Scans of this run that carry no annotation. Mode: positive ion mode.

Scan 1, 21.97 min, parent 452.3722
135.052 (30)
157.030 (32)
175.174 (36)
193.106 (29)
207.206 (92)
255.260 (34)
269.141 (43)
273.323 (100)
281.261 (32)
283.254 (42)
291.339 (66)
295.295 (37)
297.324 (39)
298.287 (28)
311.268 (42)
393.353 (70)
434.422 (69)
435.475 (90)

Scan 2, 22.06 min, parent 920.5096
95.085 (6)
155.010 (5)
159.080 (5)
184.073 (100)
185.097 (5)
187.074 (5)
201.091 (5)
213.092 (4)
227.127 (5)
231.101 (5)
255.102 (4)
273.112 (4)
310.309 (6)
341.305 (51)
395.316 (9)
425.324 (13)
589.409 (22)
661.432 (17)

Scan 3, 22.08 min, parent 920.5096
341.318 (46)
425.346 (17)
589.580 (31)
595.700 (15)
613.589 (24)
631.517 (23)
661.575 (19)
669.642 (15)
675.654 (18)
712.585 (13)
730.570 (21)
754.490 (19)
779.628 (62)
784.643 (14)
802.504 (29)
884.538 (17)
886.729 (26)
902.679 (100)

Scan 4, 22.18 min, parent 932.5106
341.294 (31)
425.335 (18)
599.569 (12)
611.562 (6)
616.388 (8)
629.593 (10)
637.593 (8)
643.626 (10)
672.491 (6)
713.497 (6)
729.592 (20)
747.622 (52)
772.536 (9)
796.635 (6)
814.671 (14)
873.701 (6)
896.598 (14)
914.538 (100)

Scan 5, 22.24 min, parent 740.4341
184.031 (27)
439.446 (12)
555.600 (13)
589.440 (12)
599.698 (65)
622.579 (44)
650.610 (11)
653.476 (13)
654.521 (42)
656.598 (35)
668.620 (27)
672.527 (23)
681.512 (54)
690.589 (17)
697.517 (18)
704.564 (24)
708.577 (11)
722.626 (100)

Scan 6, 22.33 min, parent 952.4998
341.326 (92)
425.413 (42)
464.402 (26)
465.408 (16)
519.448 (100)
545.549 (18)
549.475 (42)
563.496 (42)
642.482 (34)
660.488 (31)
672.509 (18)
704.484 (17)
762.539 (17)
811.587 (67)
816.651 (15)
834.622 (36)
918.712 (19)
934.616 (64)

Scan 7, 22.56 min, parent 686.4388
183.978 (100)
341.398 (7)
383.226 (3)
420.247 (6)
484.054 (3)
545.455 (26)
563.502 (4)
588.616 (7)
626.576 (10)
627.499 (33)
628.434 (3)
636.553 (8)
637.574 (2)
643.536 (4)
654.545 (12)
668.501 (36)
669.606 (10)
677.594 (3)

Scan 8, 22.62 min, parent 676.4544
183.993 (100)
285.183 (2)
392.339 (3)
491.514 (14)
535.460 (8)
617.448 (4)
626.534 (4)
640.549 (4)
658.473 (13)
659.468 (2)

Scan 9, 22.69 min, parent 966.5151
95.085 (4)
107.049 (4)
135.044 (5)
155.011 (8)
163.076 (4)
184.073 (100)
191.071 (5)
341.305 (43)
354.299 (7)
383.314 (5)
395.314 (10)
425.327 (6)
467.373 (10)
477.353 (7)
519.363 (5)
531.369 (4)
549.378 (12)
580.358 (7)

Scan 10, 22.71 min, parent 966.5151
341.341 (42)
421.276 (9)
465.481 (14)
467.441 (17)
507.487 (23)
519.455 (33)
531.530 (13)
545.568 (9)
549.481 (16)
580.404 (21)
621.481 (13)
626.417 (12)
686.452 (13)
763.651 (11)
781.609 (89)
824.423 (13)
842.464 (31)
948.560 (100)

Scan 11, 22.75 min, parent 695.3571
184.076 (29)
461.514 (6)
475.542 (6)
488.997 (7)
536.729 (11)
554.538 (28)
556.493 (6)
574.586 (8)
596.547 (9)
635.573 (10)
636.564 (10)
645.637 (9)
663.821 (15)
665.721 (15)
677.743 (100)
678.688 (7)
686.135 (12)
686.835 (24)

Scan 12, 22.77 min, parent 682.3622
184.073 (3)
393.086 (4)
525.180 (16)
581.243 (100)
582.246 (11)
637.305 (52)
638.309 (6)

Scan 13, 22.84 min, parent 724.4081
95.086 (2)
119.085 (3)
123.116 (2)
130.046 (2)
184.073 (100)
185.077 (4)
203.179 (4)
220.037 (3)
230.037 (2)
255.900 (2)
288.699 (2)
341.305 (10)
361.274 (14)
364.261 (5)
371.218 (3)
541.388 (3)
610.632 (2)

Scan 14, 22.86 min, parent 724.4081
184.026 (22)
341.319 (21)
361.389 (27)
364.307 (100)
406.065 (12)
539.603 (22)
583.541 (30)
606.642 (11)
637.578 (11)
651.653 (12)
652.632 (12)
665.597 (23)
674.592 (20)
681.693 (10)
692.591 (20)
694.656 (25)
705.910 (10)
706.582 (80)

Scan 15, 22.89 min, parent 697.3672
165.051 (4)
184.073 (42)
185.076 (7)
227.773 (5)
231.270 (4)
257.276 (3)
284.846 (4)
341.303 (7)
345.015 (4)
512.401 (5)
512.958 (4)
525.181 (12)
525.792 (4)
525.823 (4)
581.243 (100)
637.304 (82)
659.286 (8)
697.362 (5)

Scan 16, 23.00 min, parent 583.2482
337.025 (2)
338.027 (2)
339.029 (2)
393.086 (3)
394.090 (6)
395.091 (7)
470.120 (2)
471.123 (5)
525.178 (1)
526.184 (12)
527.186 (42)
583.248 (100)

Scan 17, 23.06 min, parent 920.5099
95.085 (8)
109.101 (4)
124.999 (4)
155.010 (5)
159.080 (5)
163.076 (5)
184.073 (100)
185.096 (6)
203.107 (5)
213.091 (5)
231.101 (6)
310.310 (9)
341.305 (46)
395.316 (6)
425.326 (15)
589.409 (41)
603.422 (4)
661.436 (5)

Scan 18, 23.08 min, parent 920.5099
341.313 (48)
425.420 (19)
477.432 (11)
588.508 (12)
589.541 (65)
603.588 (19)
639.466 (12)
661.518 (16)
675.476 (14)
705.680 (12)
712.582 (41)
730.645 (29)
779.666 (71)
784.521 (12)
802.454 (31)
884.637 (22)
886.580 (41)
902.537 (100)

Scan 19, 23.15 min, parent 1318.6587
451.350 (35)
467.373 (67)
659.161 (22)
682.522 (44)
734.669 (34)
750.856 (62)
752.437 (29)
768.540 (25)
935.808 (27)
940.601 (19)
951.825 (46)
1000.397 (99)
1017.775 (100)
1033.885 (27)
1077.233 (45)
1218.966 (33)
1294.979 (25)
1301.063 (67)

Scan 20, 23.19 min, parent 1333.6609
506.560 (56)
598.612 (39)
697.085 (67)
698.377 (26)
805.848 (37)
981.638 (60)
998.849 (41)
1006.803 (48)
1030.621 (57)
1071.765 (54)
1080.738 (46)
1220.773 (50)
1273.365 (27)
1277.779 (39)
1287.735 (38)
1311.465 (53)
1316.005 (100)
1317.533 (52)

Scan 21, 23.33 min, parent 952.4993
341.340 (100)
395.394 (24)
425.397 (95)
465.475 (92)
477.451 (68)
491.503 (30)
519.458 (88)
531.567 (23)
549.536 (45)
563.481 (43)
588.483 (57)
618.505 (24)
632.417 (44)
642.581 (32)
654.474 (25)
811.619 (89)
834.640 (33)
934.635 (71)

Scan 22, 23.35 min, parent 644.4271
184.030 (100)
313.350 (2)
341.365 (3)
404.223 (7)
503.452 (99)
585.398 (2)
601.468 (2)
626.518 (14)
627.625 (2)

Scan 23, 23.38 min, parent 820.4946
184.061 (6)
266.300 (7)
297.179 (14)
325.201 (5)
364.344 (86)
438.310 (6)
448.271 (8)
457.356 (23)
466.238 (9)
580.299 (8)
648.665 (11)
660.535 (8)
679.623 (14)
702.611 (17)
770.715 (8)
784.724 (17)
788.758 (8)
802.636 (100)

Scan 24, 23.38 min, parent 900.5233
109.101 (5)
119.083 (5)
146.980 (6)
184.073 (100)
207.999 (11)
244.986 (6)
341.306 (45)
384.774 (6)
445.781 (5)
527.340 (7)
557.344 (26)
571.356 (10)
627.421 (8)
681.336 (9)
681.503 (11)
715.516 (7)
717.491 (33)
841.485 (21)

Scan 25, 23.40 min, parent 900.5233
341.381 (13)
639.573 (59)
640.601 (23)
657.578 (27)
679.578 (11)
681.629 (14)
697.607 (52)
710.505 (11)
715.604 (69)
740.544 (12)
784.477 (8)
806.649 (6)
841.672 (24)
848.535 (16)
864.555 (29)
866.672 (45)
882.575 (100)
883.777 (7)

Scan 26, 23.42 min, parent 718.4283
184.008 (13)
341.408 (7)
421.312 (4)
464.461 (28)
477.421 (4)
533.489 (100)
559.498 (43)
577.485 (75)
620.672 (3)
639.578 (3)
658.638 (3)
659.510 (22)
660.563 (4)
675.439 (6)
682.588 (6)
686.547 (5)
700.588 (37)
701.602 (4)

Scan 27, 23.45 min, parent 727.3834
95.039 (3)
184.073 (82)
185.078 (5)
278.761 (3)
313.120 (4)
342.305 (4)
352.669 (3)
369.182 (28)
389.115 (3)
407.758 (4)
544.365 (4)
549.622 (3)
557.202 (15)
575.803 (4)
613.269 (81)
629.224 (3)
669.331 (100)
706.536 (3)

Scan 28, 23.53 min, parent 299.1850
135.029 (17)
151.024 (24)
153.040 (5)
167.019 (11)
169.035 (5)
217.107 (65)
233.102 (19)
235.118 (49)
251.113 (3)
285.170 (2)
299.185 (100)

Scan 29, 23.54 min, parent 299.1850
134.935 (3)
150.991 (2)
217.056 (100)
233.042 (13)
235.063 (21)

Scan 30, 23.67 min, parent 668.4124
102.091 (11)
184.073 (100)
184.170 (10)
216.745 (4)
280.172 (5)
313.119 (10)
369.182 (55)
372.407 (4)
402.134 (6)
476.315 (7)
517.355 (15)
549.875 (5)
557.205 (28)
570.412 (7)
609.351 (10)
613.269 (89)
617.901 (5)
622.405 (14)

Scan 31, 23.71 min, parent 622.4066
183.981 (100)
392.333 (7)
481.412 (13)
604.443 (13)

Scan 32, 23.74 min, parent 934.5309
341.270 (23)
425.456 (9)
467.493 (12)
580.422 (16)
597.497 (6)
601.611 (8)
613.490 (6)
631.543 (6)
656.716 (9)
673.609 (7)
674.623 (30)
731.653 (11)
748.736 (7)
749.586 (57)
862.643 (6)
875.654 (6)
898.677 (8)
916.543 (100)

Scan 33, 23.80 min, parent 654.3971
184.085 (9)
263.207 (7)
314.155 (8)
341.411 (20)
356.262 (9)
386.222 (7)
388.255 (13)
392.367 (90)
469.473 (7)
477.411 (10)
513.474 (64)
564.517 (12)
595.565 (13)
604.599 (8)
618.590 (9)
619.550 (10)
636.558 (63)
637.425 (100)

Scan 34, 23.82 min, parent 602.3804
107.049 (3)
119.085 (3)
121.065 (4)
123.080 (14)
129.055 (49)
137.096 (7)
147.080 (7)
165.091 (70)
181.086 (5)
183.101 (6)
211.096 (2)
239.128 (100)
266.284 (13)
279.268 (5)
319.094 (4)
364.261 (42)
461.323 (6)
559.300 (5)

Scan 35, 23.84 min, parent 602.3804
165.095 (2)
239.133 (24)
364.353 (100)
461.482 (8)
559.436 (3)
584.507 (12)

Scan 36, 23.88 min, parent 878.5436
184.001 (13)
478.467 (10)
594.547 (11)
646.530 (7)
660.563 (7)
688.572 (57)
689.565 (35)
693.750 (6)
700.611 (14)
706.683 (8)
714.712 (9)
718.600 (98)
726.590 (35)
732.633 (38)
819.758 (7)
842.661 (11)
844.753 (12)
860.708 (100)

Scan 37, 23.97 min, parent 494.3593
104.055 (68)
124.920 (9)
166.003 (7)
181.060 (63)
184.078 (46)
240.076 (100)
253.223 (6)
326.779 (8)
353.318 (8)
431.385 (8)
435.506 (26)
436.441 (9)
450.435 (17)
462.564 (10)
472.249 (7)
476.388 (49)
477.468 (20)
485.994 (9)

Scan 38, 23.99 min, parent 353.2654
95.096 (21)
111.110 (26)
122.987 (54)
125.066 (21)
137.087 (29)
139.040 (19)
149.139 (18)
151.119 (60)
165.140 (37)
179.107 (18)
191.168 (21)
193.084 (55)
233.195 (20)
287.336 (17)
293.255 (17)
317.378 (100)
335.356 (62)
336.397 (37)

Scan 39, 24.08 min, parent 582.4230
99.044 (4)
104.107 (8)
124.076 (2)
173.081 (2)
184.072 (3)
283.263 (60)
338.027 (2)
341.304 (8)
393.087 (4)
394.091 (3)
395.316 (3)
397.323 (5)
439.341 (18)
440.345 (14)
441.349 (100)
470.127 (3)
525.180 (5)
526.184 (20)

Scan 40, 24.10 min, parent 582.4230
283.263 (10)
341.397 (4)
439.419 (15)
440.474 (21)
441.460 (100)
524.492 (31)
525.359 (2)
526.277 (17)
562.553 (3)
564.470 (68)
565.561 (32)

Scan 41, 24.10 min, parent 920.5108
95.085 (6)
107.049 (5)
109.065 (4)
137.060 (7)
142.027 (6)
147.080 (4)
155.010 (8)
159.065 (5)
184.073 (100)
203.106 (5)
231.102 (7)
267.268 (5)
310.311 (8)
341.305 (62)
395.317 (5)
425.326 (36)
477.358 (6)
589.410 (17)

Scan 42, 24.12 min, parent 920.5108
341.308 (62)
425.396 (34)
465.457 (15)
477.395 (15)
559.595 (10)
566.505 (9)
571.641 (9)
589.561 (35)
661.633 (11)
694.583 (15)
712.588 (16)
730.555 (17)
779.602 (37)
784.662 (9)
802.516 (15)
884.662 (14)
886.720 (15)
902.637 (100)

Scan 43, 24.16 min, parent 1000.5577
575.556 (51)
625.484 (52)
659.669 (37)
699.507 (40)
741.715 (39)
755.544 (28)
758.681 (31)
817.766 (41)
837.858 (38)
874.663 (45)
876.762 (40)
882.772 (31)
897.804 (34)
902.617 (43)
931.765 (38)
939.940 (39)
956.801 (34)
982.734 (100)

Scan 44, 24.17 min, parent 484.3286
104.107 (5)
116.108 (2)
123.117 (3)
312.316 (3)
341.305 (26)
342.308 (20)
343.311 (100)
423.278 (3)

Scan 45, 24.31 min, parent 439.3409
97.053 (5)
99.020 (6)
109.073 (7)
111.063 (3)
123.125 (5)
137.043 (3)
185.165 (3)
249.234 (3)
267.289 (12)
285.339 (5)
341.360 (8)
383.385 (3)
395.342 (100)
397.262 (3)
409.293 (4)
421.359 (27)
422.263 (6)
429.816 (3)

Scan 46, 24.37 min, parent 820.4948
184.038 (10)
266.274 (6)
297.130 (17)
364.306 (70)
420.304 (7)
438.380 (5)
457.358 (24)
466.281 (6)
635.612 (6)
648.582 (10)
660.510 (18)
679.725 (13)
702.591 (6)
761.700 (6)
770.658 (12)
784.700 (20)
788.714 (8)
802.666 (100)

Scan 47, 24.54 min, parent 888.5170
109.101 (2)
125.000 (2)
129.070 (3)
155.010 (2)
184.073 (100)
185.077 (3)
199.111 (2)
225.127 (2)
243.137 (3)
253.122 (3)
271.133 (3)
310.312 (2)
332.185 (2)
341.305 (16)
611.428 (4)
629.441 (25)
643.456 (2)
705.512 (2)

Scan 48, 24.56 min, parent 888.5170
341.410 (15)
611.716 (8)
629.613 (43)
643.648 (20)
653.651 (9)
703.807 (8)
728.713 (7)
729.659 (15)
734.717 (6)
747.641 (78)
752.646 (31)
770.717 (36)
784.579 (7)
812.657 (8)
829.651 (6)
852.664 (17)
854.774 (9)
870.662 (100)

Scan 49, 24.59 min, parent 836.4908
95.085 (3)
121.065 (4)
125.000 (3)
159.081 (3)
163.076 (7)
177.092 (3)
184.073 (100)
185.076 (5)
205.087 (3)
239.237 (3)
313.274 (21)
367.284 (10)
505.354 (6)
517.352 (4)
535.363 (13)
653.475 (47)
695.483 (3)
777.460 (5)

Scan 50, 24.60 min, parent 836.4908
313.385 (21)
505.480 (38)
517.460 (12)
531.578 (10)
535.481 (21)
543.533 (29)
549.528 (13)
628.449 (20)
640.517 (22)
646.631 (10)
651.702 (52)
658.552 (12)
666.590 (11)
676.528 (22)
695.639 (38)
777.635 (55)
800.672 (17)
818.634 (100)

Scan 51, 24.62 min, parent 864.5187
95.085 (3)
107.049 (3)
133.065 (3)
135.117 (6)
153.127 (4)
173.081 (5)
177.127 (18)
179.143 (28)
184.073 (100)
185.077 (6)
205.122 (25)
207.138 (4)
231.138 (4)
249.148 (4)
310.311 (4)
341.305 (37)
439.342 (59)
681.503 (5)

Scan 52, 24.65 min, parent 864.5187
183.958 (3)
205.042 (9)
231.027 (4)
249.122 (11)
341.285 (19)
439.412 (48)
482.452 (3)
562.403 (5)
580.498 (8)
674.529 (3)
679.633 (7)
704.639 (7)
705.659 (4)
723.570 (15)
805.691 (6)
828.649 (12)
832.648 (4)
846.610 (100)

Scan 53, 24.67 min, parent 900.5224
559.563 (14)
639.645 (42)
640.672 (36)
663.549 (17)
679.665 (21)
681.646 (14)
697.593 (50)
710.616 (22)
715.628 (61)
740.540 (18)
784.707 (22)
840.735 (13)
841.724 (34)
848.685 (24)
864.677 (39)
866.618 (71)
868.806 (13)
882.731 (100)

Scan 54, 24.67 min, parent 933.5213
147.080 (6)
149.096 (7)
155.010 (10)
159.065 (10)
173.023 (5)
184.073 (100)
267.266 (7)
285.899 (5)
341.305 (53)
342.308 (7)
390.276 (6)
395.318 (6)
398.745 (5)
425.326 (11)
443.243 (5)
467.372 (42)
589.409 (10)
751.505 (12)

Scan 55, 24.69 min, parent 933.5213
341.293 (26)
390.381 (10)
425.386 (8)
467.407 (40)
513.505 (10)
547.634 (9)
559.555 (15)
589.505 (7)
597.574 (8)
656.693 (10)
674.638 (18)
731.623 (21)
738.565 (8)
749.603 (76)
875.699 (8)
898.703 (19)
902.617 (11)
916.641 (100)

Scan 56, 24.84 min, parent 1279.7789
298.169 (11)
367.389 (3)
499.382 (11)
581.443 (39)
650.620 (3)
699.615 (2)
782.585 (38)
864.653 (92)
982.656 (11)
1025.833 (3)
1065.747 (100)
1091.803 (4)
1147.859 (40)

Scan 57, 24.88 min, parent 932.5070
341.356 (35)
425.481 (14)
465.506 (18)
508.451 (8)
545.521 (34)
599.641 (10)
650.471 (8)
654.682 (25)
672.784 (9)
712.630 (20)
729.669 (17)
747.643 (77)
814.716 (8)
845.742 (7)
873.698 (8)
896.688 (34)
900.688 (10)
914.603 (100)

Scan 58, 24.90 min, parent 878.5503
184.025 (31)
364.357 (18)
390.342 (18)
408.350 (19)
594.529 (30)
646.621 (69)
660.552 (47)
688.575 (38)
689.555 (29)
718.544 (92)
726.579 (30)
732.668 (32)
818.673 (33)
819.680 (21)
842.659 (22)
844.675 (56)
860.643 (100)
861.720 (17)

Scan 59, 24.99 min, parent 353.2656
93.099 (8)
125.123 (8)
131.118 (8)
137.117 (17)
151.159 (38)
207.074 (6)
225.152 (13)
227.139 (7)
233.282 (9)
243.290 (7)
265.185 (5)
269.185 (7)
293.228 (18)
295.190 (5)
317.386 (38)
324.283 (14)
335.324 (100)
336.401 (54)

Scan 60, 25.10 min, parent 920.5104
341.313 (62)
425.400 (15)
505.552 (14)
559.545 (52)
571.613 (15)
585.478 (18)
589.482 (28)
603.522 (35)
661.586 (15)
682.504 (36)
694.590 (35)
700.607 (15)
730.580 (14)
744.554 (12)
779.571 (88)
802.660 (19)
882.715 (13)
902.622 (100)

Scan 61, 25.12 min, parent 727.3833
184.056 (100)
185.147 (24)
519.322 (16)
575.419 (12)
576.123 (14)
585.626 (16)
586.588 (22)
629.694 (15)
641.370 (14)
652.902 (12)
667.636 (57)
668.639 (59)
669.533 (31)
676.441 (17)
677.523 (47)
708.656 (27)
709.693 (72)
718.501 (26)

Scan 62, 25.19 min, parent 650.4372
184.032 (100)
259.110 (3)
392.386 (7)
509.546 (11)
524.485 (39)
527.507 (6)
591.549 (2)
592.550 (7)
607.493 (23)
618.546 (3)
632.524 (19)
633.419 (2)

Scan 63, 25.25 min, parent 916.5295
216.174 (3)
298.174 (4)
341.341 (2)
419.299 (7)
499.353 (7)
501.451 (17)
655.606 (2)
656.609 (10)
660.481 (2)
702.584 (8)
731.686 (5)
850.713 (7)
855.707 (3)
856.803 (8)
857.642 (6)
880.629 (100)
898.593 (14)

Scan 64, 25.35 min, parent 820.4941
121.065 (2)
129.054 (4)
135.080 (2)
149.060 (2)
155.010 (3)
163.076 (4)
173.081 (5)
177.091 (4)
184.073 (100)
205.086 (6)
248.128 (19)
266.284 (19)
285.134 (2)
297.133 (6)
364.261 (12)
420.290 (3)
637.486 (4)
660.386 (5)

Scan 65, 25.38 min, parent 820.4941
266.245 (8)
279.229 (7)
297.162 (8)
364.409 (71)
420.393 (14)
457.324 (21)
580.339 (8)
630.554 (14)
642.533 (10)
648.596 (10)
660.517 (63)
674.549 (16)
679.671 (23)
704.720 (9)
761.640 (14)
784.691 (14)
788.748 (8)
802.706 (100)

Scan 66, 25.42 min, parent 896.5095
95.085 (4)
99.044 (6)
109.101 (3)
125.000 (2)
173.081 (6)
184.073 (78)
185.076 (4)
267.268 (3)
310.309 (3)
341.305 (27)
395.315 (10)
439.341 (100)
713.492 (10)
837.489 (4)

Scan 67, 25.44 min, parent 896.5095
341.313 (16)
439.374 (100)
493.434 (4)
562.423 (11)
580.406 (19)
595.369 (8)
711.657 (5)
724.684 (4)
736.508 (5)
755.598 (25)
778.538 (7)
808.533 (4)
837.678 (15)
860.554 (24)
862.667 (4)
864.677 (8)
878.072 (5)
878.679 (47)

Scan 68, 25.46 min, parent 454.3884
157.042 (7)
195.142 (5)
227.212 (6)
241.222 (13)
255.143 (21)
269.284 (20)
275.307 (12)
283.224 (29)
293.308 (36)
297.273 (29)
311.270 (24)
325.275 (27)
339.296 (21)
353.385 (7)
395.346 (100)
396.475 (11)
436.397 (15)
437.431 (11)

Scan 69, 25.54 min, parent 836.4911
95.085 (4)
107.048 (2)
184.073 (100)
185.077 (3)
239.237 (3)
282.280 (5)
301.211 (36)
302.214 (4)
313.273 (18)
367.287 (3)
411.310 (20)
463.340 (4)
517.353 (3)
535.365 (5)
653.475 (64)
695.485 (10)
777.466 (13)
793.449 (2)

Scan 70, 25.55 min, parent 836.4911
313.294 (36)
364.305 (10)
411.385 (28)
451.435 (37)
463.405 (14)
487.508 (10)
505.510 (10)
543.463 (14)
618.596 (12)
640.537 (10)
651.707 (50)
653.600 (12)
676.591 (10)
677.702 (10)
695.545 (68)
777.550 (100)
800.698 (17)
818.656 (95)

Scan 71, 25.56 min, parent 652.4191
107.049 (5)
161.097 (9)
184.073 (100)
185.076 (7)
186.078 (5)
189.091 (7)
194.021 (5)
258.149 (11)
263.128 (6)
292.300 (9)
309.278 (14)
390.276 (12)
412.152 (29)
511.372 (10)
554.421 (11)
572.431 (13)
609.355 (5)
634.383 (5)

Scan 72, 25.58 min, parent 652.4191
184.047 (19)
263.140 (7)
309.333 (6)
390.446 (4)
392.384 (7)
412.199 (65)
467.527 (20)
510.765 (5)
511.422 (17)
529.619 (5)
554.635 (9)
572.624 (8)
578.535 (4)
593.587 (4)
606.590 (5)
609.475 (17)
634.502 (100)
635.491 (20)

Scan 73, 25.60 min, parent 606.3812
184.007 (67)
322.031 (3)
338.167 (5)
340.248 (4)
341.388 (2)
392.463 (4)
453.429 (74)
465.423 (100)
476.465 (3)
508.468 (11)
548.463 (2)
588.435 (9)

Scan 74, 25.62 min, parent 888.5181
183.930 (6)
341.362 (9)
425.384 (8)
629.598 (9)
643.541 (6)
698.634 (6)
703.675 (11)
728.484 (18)
729.529 (8)
742.604 (8)
747.674 (27)
752.636 (8)
770.580 (14)
829.604 (15)
852.723 (19)
854.633 (7)
856.654 (7)
870.595 (100)

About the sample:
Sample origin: Papio anubis
Mass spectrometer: LTQ Orbitrap Velos (Thermo Scientific)
Study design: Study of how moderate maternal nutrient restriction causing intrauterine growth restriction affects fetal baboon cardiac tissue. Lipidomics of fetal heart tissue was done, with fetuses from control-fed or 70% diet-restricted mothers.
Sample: material: fetal cardiac tissue
Study: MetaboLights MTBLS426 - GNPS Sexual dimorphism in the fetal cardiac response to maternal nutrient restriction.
